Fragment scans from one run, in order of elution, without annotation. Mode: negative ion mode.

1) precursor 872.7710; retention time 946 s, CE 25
strong (>30%): 279.2327 301.2278 541.8047
medium (5-30%): 110.9396 112.9847 133.9689 234.2634 541.7054 673.8400 750.5368

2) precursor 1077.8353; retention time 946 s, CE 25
strong (>30%): 279.2332 795.5724 1077.8258
medium (5-30%): 92.1146 108.0005 255.2330 301.2130 375.3244 615.0403 797.5870

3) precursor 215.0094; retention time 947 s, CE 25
strong (>30%): 215.0093
weak (<5%): 214.9610 214.9705 215.0484 215.0584 215.1273

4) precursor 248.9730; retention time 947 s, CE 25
strong (>30%): 248.9730
weak (<5%): 248.9117 249.0358 249.1485

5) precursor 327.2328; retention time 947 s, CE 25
strong (>30%): 110.9468 283.2436 301.2224
medium (5-30%): 75.0081 94.9507 229.1963 264.9872

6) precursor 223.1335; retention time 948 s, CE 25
strong (>30%): 179.1069 223.1334
medium (5-30%): 79.9502 80.9258 89.9076 161.0966 162.8932 179.0710 181.1224 190.8882

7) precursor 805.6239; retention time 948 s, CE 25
strong (>30%): 281.2474 282.2521 627.5187 745.5549 759.6193
medium (5-30%): 87.1212 240.0036 255.2309 256.2366 399.9259 478.3391

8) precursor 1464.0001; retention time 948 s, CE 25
strong (>30%): 279.2329 415.2251 1463.9968
medium (5-30%): 78.9578 152.9948 295.2639 301.2339 433.2356 695.4617 711.4980
weak (<5%): 96.0723 583.1216 665.9108 820.4109

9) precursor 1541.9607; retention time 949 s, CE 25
strong (>30%): 279.2330 301.2289 1473.9651
medium (5-30%): 84.2140 84.5507 187.2508 234.7105 281.2482 308.7346 415.2263 443.6370 855.4601

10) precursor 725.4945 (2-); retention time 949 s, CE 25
strong (>30%): 279.2330 281.2480 301.2171
medium (5-30%): 144.9059 152.9951 280.2360 282.2516 337.8495 415.2268 417.2373 470.2647 741.8225 1263.4861 1423.5231

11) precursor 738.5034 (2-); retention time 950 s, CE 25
strong (>30%): 255.2339 279.2338 281.2471 301.2155 303.2324 307.2649 738.5098
medium (5-30%): 163.6152 280.2362 415.2272 452.2832 913.8718 1044.4661 1062.8961

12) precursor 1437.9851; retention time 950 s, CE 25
strong (>30%): 110.9449 152.9951 279.2316 301.2164 433.2314 1191.1198
medium (5-30%): 197.2353 256.7565 268.2363 284.2364 628.9378

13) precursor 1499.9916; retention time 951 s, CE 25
strong (>30%): 279.2328 415.2261 1499.9907
medium (5-30%): 78.9580 152.9950 280.2357 281.2481 301.2004 301.2363 307.2635 433.2340 697.4796 855.4490 881.4672

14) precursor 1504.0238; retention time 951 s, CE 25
strong (>30%): 152.9950 279.2329 307.2640 415.2256 723.4980 1504.0288
medium (5-30%): 78.9578 280.2361 301.2058 301.2443 433.2351 443.2568 859.4818
weak (<5%): 779.5210

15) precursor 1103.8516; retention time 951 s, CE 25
strong (>30%): 279.2329 403.3589 823.6021 1103.8567
medium (5-30%): 134.9767 142.1064 165.0772 242.1512 499.3828 719.6331

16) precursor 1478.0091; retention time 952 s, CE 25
strong (>30%): 152.9950 279.2329 415.2257 1478.0104
medium (5-30%): 78.9579 280.2364 281.2482 307.2643 417.2402 433.2361 695.4672 697.4819 723.4979 725.5123

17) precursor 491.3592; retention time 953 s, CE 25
strong (>30%): 147.1353 185.2197 228.1496 281.0580

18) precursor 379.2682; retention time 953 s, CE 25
strong (>30%): 86.4383 119.8861

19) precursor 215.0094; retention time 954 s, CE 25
strong (>30%): 215.0094
weak (<5%): 214.9610 214.9706 215.0485 215.0585 215.1274

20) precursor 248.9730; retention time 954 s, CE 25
strong (>30%): 248.9729
weak (<5%): 248.9127 249.0356

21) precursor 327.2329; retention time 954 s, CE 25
strong (>30%): 75.0075 283.2433 301.2360 327.2293
medium (5-30%): 168.0434

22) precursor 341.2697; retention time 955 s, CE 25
strong (>30%): 75.0077 239.0413 281.0865 297.2432 341.2723
medium (5-30%): 96.8956 106.1070 110.9337 337.9140

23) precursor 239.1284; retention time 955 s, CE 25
strong (>30%): 195.1383 223.0289 239.1291
medium (5-30%): 151.1120 174.9778 195.1032 231.2538

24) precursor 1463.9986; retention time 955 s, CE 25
strong (>30%): 152.9949 279.2324 415.2247 1463.9781
medium (5-30%): 78.9578 144.9016 280.2385 295.2645 301.2257 352.6971 433.2380 695.4623 711.4944 852.6338

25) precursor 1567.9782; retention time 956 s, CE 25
strong (>30%): 174.2269 279.2317 301.2365 1499.9912
medium (5-30%): 172.2798 329.8565 668.6860 1136.5439 1557.1279

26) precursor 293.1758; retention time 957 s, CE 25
strong (>30%): 221.1542 236.1051 293.1776
medium (5-30%): 193.1590 220.1468 249.1858

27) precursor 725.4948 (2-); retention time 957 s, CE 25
strong (>30%): 279.2327 281.2484
medium (5-30%): 152.9950 280.2357 282.2522 301.2305 415.2257 416.2280 417.2414 593.3725 725.4915
weak (<5%): 98.2720 578.7581 1374.6525

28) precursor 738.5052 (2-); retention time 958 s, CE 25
strong (>30%): 279.2326 281.2485 303.2328 307.2649 738.5104
medium (5-30%): 152.9952 255.2328 280.2364 301.1984 301.2399 308.2695 415.2257 417.2416 452.2838

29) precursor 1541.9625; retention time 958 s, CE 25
strong (>30%): 279.2318 855.4504 1473.9719
medium (5-30%): 98.4909 103.0113 152.9962 164.8995 231.2012 231.2494 281.2480 415.2246 1113.9888 1156.4958

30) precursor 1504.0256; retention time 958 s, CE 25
strong (>30%): 152.9952 279.2330 307.2638 415.2252 723.4989 1504.0220
medium (5-30%): 78.9579 301.2349 433.2357 443.2554
weak (<5%): 281.2459 461.2680 779.5231 859.4824

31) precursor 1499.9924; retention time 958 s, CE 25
strong (>30%): 152.9948 279.2325 1499.9912
medium (5-30%): 78.9577 280.2351 281.2473 301.2164 307.2641 415.2271 417.2361 697.4848 855.4569 881.4749 883.4890

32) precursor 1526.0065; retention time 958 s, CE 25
strong (>30%): 152.9948 279.2333 301.1990 301.2351 307.2654 415.2262 881.4810 1525.9886
medium (5-30%): 136.5312 236.8726 695.0750 779.7761 944.3856 1136.4934

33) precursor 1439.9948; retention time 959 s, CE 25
strong (>30%): 78.9580 152.9951 279.2331 281.2473 301.2125 685.4807 1439.9840
medium (5-30%): 212.9817 255.2342 321.2193 415.2236 433.2395 666.8126 697.4776

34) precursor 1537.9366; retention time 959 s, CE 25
strong (>30%): 126.2192 168.0476 244.8974 279.2329 301.2074 301.2441 451.4973 555.1644 853.4363 1469.9442 1495.1180
medium (5-30%): 99.3241 138.4119 224.3106

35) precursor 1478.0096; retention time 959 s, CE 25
strong (>30%): 152.9950 279.2328 415.2256 1478.0101
medium (5-30%): 78.9579 280.2363 281.2483 307.2643 417.2412 433.2359 695.4662 697.4811 723.4977 725.5114

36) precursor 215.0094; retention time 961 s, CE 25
strong (>30%): 215.0093
weak (<5%): 214.9608 215.0482 215.0587 215.1280

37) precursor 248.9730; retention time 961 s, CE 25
strong (>30%): 248.9729
weak (<5%): 112.9844

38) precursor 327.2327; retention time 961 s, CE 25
strong (>30%): 75.0075 283.2423 301.2321
medium (5-30%): 81.0290

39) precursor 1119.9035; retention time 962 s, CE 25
strong (>30%): 779.6434 1059.8826
medium (5-30%): 197.2294 241.9374 263.7380 279.2327 281.2471 491.0122 517.4065 777.6417

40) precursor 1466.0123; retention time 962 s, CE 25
strong (>30%): 78.9579 152.9951 279.2328
medium (5-30%): 280.2364 281.2478 295.2643 301.2331 415.2261 416.2272 433.2351 698.4786 711.5007 712.5081 895.3120

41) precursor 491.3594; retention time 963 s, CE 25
strong (>30%): 77.8014 96.6947 113.1859 147.6174 190.4765 227.4651 227.4859 301.2095 381.9773 402.7710

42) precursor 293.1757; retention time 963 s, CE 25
strong (>30%): 221.1543 236.1051 293.1776
medium (5-30%): 193.1594 220.1465 249.1865

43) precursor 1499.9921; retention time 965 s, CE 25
strong (>30%): 279.2332 301.2180 415.2253 1499.9924
medium (5-30%): 78.9579 152.9951 221.7648 280.2357 281.2487 307.2647 855.4595 881.4724

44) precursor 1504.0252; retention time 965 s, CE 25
strong (>30%): 78.9578 152.9952 279.2328 307.2637 415.2249 723.4982 1504.0144
medium (5-30%): 279.2665 280.2348 301.2214 433.2368 443.2581 779.5318 1076.8179

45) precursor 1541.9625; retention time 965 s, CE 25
strong (>30%): 279.2319 301.2090 855.4573 1473.9662
medium (5-30%): 75.5584 81.5078 97.7282 98.2763 110.9400 228.1337 281.2480 301.2414 355.0744 415.2249

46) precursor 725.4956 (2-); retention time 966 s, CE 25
strong (>30%): 228.1565 279.2325 280.2380 281.2489
medium (5-30%): 138.3277 306.3502 370.3129 415.2278 478.5353 957.3395

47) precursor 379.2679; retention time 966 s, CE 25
strong (>30%): 80.1230 126.2245 132.3589 150.6765 169.5266 174.9556 228.6662 308.5862

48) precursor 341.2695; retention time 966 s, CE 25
strong (>30%): 75.0076 239.0414 281.0884 283.2647 297.2435 301.2054 301.2474
medium (5-30%): 249.9916 253.7386

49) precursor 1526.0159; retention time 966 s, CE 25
strong (>30%): 76.8687 105.7408 129.5350 152.9961 231.2637 279.2337 301.2247 339.5020 382.7439 759.0042 881.4703 1114.0194

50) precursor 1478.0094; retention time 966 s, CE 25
strong (>30%): 152.9949 279.2327 415.2253 1478.0077
medium (5-30%): 78.9579 280.2360 281.2483 307.2642 417.2393 433.2363 695.4657 697.4808 723.4981 725.5127

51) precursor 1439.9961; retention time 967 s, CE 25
strong (>30%): 152.9953 279.2328 281.2504 301.2174 541.4874 1440.0059
medium (5-30%): 391.2224 499.8731

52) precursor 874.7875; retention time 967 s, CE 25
strong (>30%): 281.2487
medium (5-30%): 98.2673 98.2747 129.6475 212.5448

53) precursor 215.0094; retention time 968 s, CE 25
strong (>30%): 215.0093
weak (<5%): 214.9607 214.9706 215.0485 215.0582 215.1280

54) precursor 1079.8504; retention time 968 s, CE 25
strong (>30%): 255.2322 279.2328 403.3589 823.6102 1079.8496
medium (5-30%): 139.0024 283.2652 499.3782 561.3797 795.5753
weak (<5%): 119.9831 375.3277 755.6215 817.6180

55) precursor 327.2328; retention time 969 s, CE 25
strong (>30%): 75.0076 110.9370 283.2437 301.2245

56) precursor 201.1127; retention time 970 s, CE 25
strong (>30%): 201.1126
medium (5-30%): 97.0285 112.9386 139.0760 139.1119 157.0862 158.8920 183.0653 183.1021

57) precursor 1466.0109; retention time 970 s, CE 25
strong (>30%): 152.9949 279.2334 281.2483 415.2277
medium (5-30%): 78.9577 295.2647 301.2397 697.4809 711.4985 739.0507

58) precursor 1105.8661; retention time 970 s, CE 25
strong (>30%): 279.2329 301.2115 823.6075 1105.8599
medium (5-30%): 202.1260 281.2468 301.2466 510.3241 569.0948

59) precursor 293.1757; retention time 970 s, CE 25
strong (>30%): 221.1542 236.1050 293.1777
medium (5-30%): 193.1589 220.1466 249.1864

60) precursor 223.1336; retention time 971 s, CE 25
strong (>30%): 179.1069 223.1335
medium (5-30%): 161.8847 162.8931 181.1232 190.8876

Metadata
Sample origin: Mus musculus
Instrument: Thermo Q Exactive Plus Orbitrap
Method: negative mode, reversed phase C18
Genotype: wild type
Material: liver
Treatment: 24 h fasting then N-acetylcysteine
Time: 3 h NAC
Sample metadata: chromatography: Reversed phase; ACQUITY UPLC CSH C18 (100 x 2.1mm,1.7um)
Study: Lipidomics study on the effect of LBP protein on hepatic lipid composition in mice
